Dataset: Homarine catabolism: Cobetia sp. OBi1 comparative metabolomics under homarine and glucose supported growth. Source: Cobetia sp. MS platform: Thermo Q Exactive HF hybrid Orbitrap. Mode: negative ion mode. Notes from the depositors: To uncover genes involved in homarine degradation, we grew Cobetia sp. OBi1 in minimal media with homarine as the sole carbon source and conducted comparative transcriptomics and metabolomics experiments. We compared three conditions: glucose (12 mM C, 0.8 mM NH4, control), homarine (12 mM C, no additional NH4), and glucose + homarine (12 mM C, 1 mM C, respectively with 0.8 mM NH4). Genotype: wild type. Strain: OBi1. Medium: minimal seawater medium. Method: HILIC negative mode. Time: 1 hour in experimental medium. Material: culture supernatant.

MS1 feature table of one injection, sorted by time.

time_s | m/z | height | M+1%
1097 | 137.046 | 8.2e4 | -
1097 | 180.078 | 7.7e4 | -
1098 | 110.035 | 4.1e5 | -
1098 | 188.094 | 7.4e4 | -
1098 | 84.027 | 6.7e4 | -
1098 | 162.078 | 5.8e4 | -
1099 | 93.008 | 3.0e5 | -
1099 | 65.997 | 3.0e5 | -
1099 | 121.040 | 2.9e5 | -
1099 | 69.008 | 2.6e5 | -
1099 | 76.003 | 2.0e5 | -
1099 | 104.024 | 1.6e5 | -
1099 | 76.987 | 1.3e5 | -
1099 | 169.051 | 1.1e5 | -
1099 | 79.029 | 9.5e4 | -
1099 | 158.035 | 8.2e4 | -
1099 | 126.030 | 8.2e4 | -
1099 | 117.020 | 8.0e4 | -
1099 | 119.035 | 7.4e4 | -
1099 | 207.089 | 7.3e4 | -
1099 | 158.072 | 6.9e4 | -
1099 | 211.074 | 6.3e4 | -
1099 | 141.066 | 5.8e4 | -
1099 | 112.051 | 5.7e4 | -
1099 | 242.105 | 5.5e4 | -
1099 | 232.084 | 5.2e4 | -
1100 | 151.051 | 8.8e4 | -
1100 | 132.020 | 7.2e4 | -
1101 | 123.030 | 6.8e4 | -
1102 | 93.020 | 9.9e4 | -
1102 | 68.024 | 9.4e4 | -
1102 | 283.630 | 6.3e4 | -
1102 | 132.039 | 5.4e4 | -
1103 | 329.925 | 5.4e4 | -
1103 | 99.055 | 5.2e4 | -
1104 | 91.021 | 1.6e5 | -
1104 | 212.132 | 6.0e4 | -
1104 | 212.018 | 5.9e4 | -
1104 | 198.023 | 5.3e4 | -
1105 | 94.040 | 7.5e4 | -
1106 | 138.019 | 2.1e5 | -
1106 | 101.060 | 1.8e5 | -
1106 | 61.027 | 7.9e4 | -
1106 | 73.016 | 7.8e4 | -
1106 | 61.017 | 7.5e4 | -
1107 | 116.034 | 7.0e4 | -
1107 | 203.057 | 7.0e4 | -
1107 | 142.040 | 5.8e4 | -
1108 | 158.016 | 9.0e4 | -
1108 | 138.940 | 7.5e4 | -
1108 | 154.972 | 6.2e4 | -
1109 | 214.081 | 2.9e5 | -
1109 | 61.001 | 2.8e5 | -
1109 | 210.060 | 2.7e5 | -
1109 | 107.037 | 9.9e4 | -
1109 | 155.046 | 5.3e4 | -
1110 | 227.563 | 9.4e4 | -
1110 | 206.163 | 7.2e4 | -
1111 | 101.035 | 9.2e4 | -
1112 | 214.081 | 3.0e5 | -
1112 | 92.050 | 2.9e5 | -
1112 | 141.001 | 2.1e5 | -
1112 | 293.177 | 7.9e4 | -
1112 | 94.994 | 7.2e4 | -
1112 | 148.113 | 7.1e4 | -
1112 | 256.891 | 7.0e4 | -
1112 | 126.019 | 6.2e4 | -
1113 | 144.975 | 8.6e4 | -
1113 | 168.961 | 7.8e4 | -
1113 | 61.036 | 7.2e4 | -
1113 | 116.928 | 4.2e5 | -
1113 | 137.035 | 2.2e5 | -
1113 | 133.040 | 1.9e5 | -
1113 | 190.073 | 1.9e5 | -
1113 | 172.051 | 7.7e4 | -
1113 | 143.036 | 7.5e4 | -
1113 | 149.054 | 6.4e4 | -
1113 | 190.062 | 5.6e4 | -
1113 | 167.057 | 5.2e4 | -
1114 | 121.040 | 3.5e5 | -
1114 | 216.089 | 2.2e5 | -
1114 | 201.078 | 1.9e5 | -
1114 | 108.056 | 1.8e5 | -
1114 | 188.058 | 1.5e5 | -
1114 | 94.004 | 1.5e5 | -
1114 | 164.082 | 1.3e5 | -
1114 | 191.094 | 1.3e5 | -
1114 | 146.055 | 1.3e5 | -
1114 | 117.020 | 1.2e5 | -
1114 | 205.073 | 1.1e5 | -
1114 | 199.062 | 1.0e5 | -
1114 | 255.100 | 8.5e4 | -
1114 | 230.105 | 8.3e4 | -
1114 | 176.058 | 8.0e4 | -
1114 | 132.020 | 7.8e4 | -
1114 | 162.030 | 7.5e4 | -
1114 | 229.085 | 7.3e4 | -
1114 | 185.046 | 7.3e4 | -
1114 | 119.035 | 7.2e4 | -
1114 | 165.041 | 6.8e4 | -
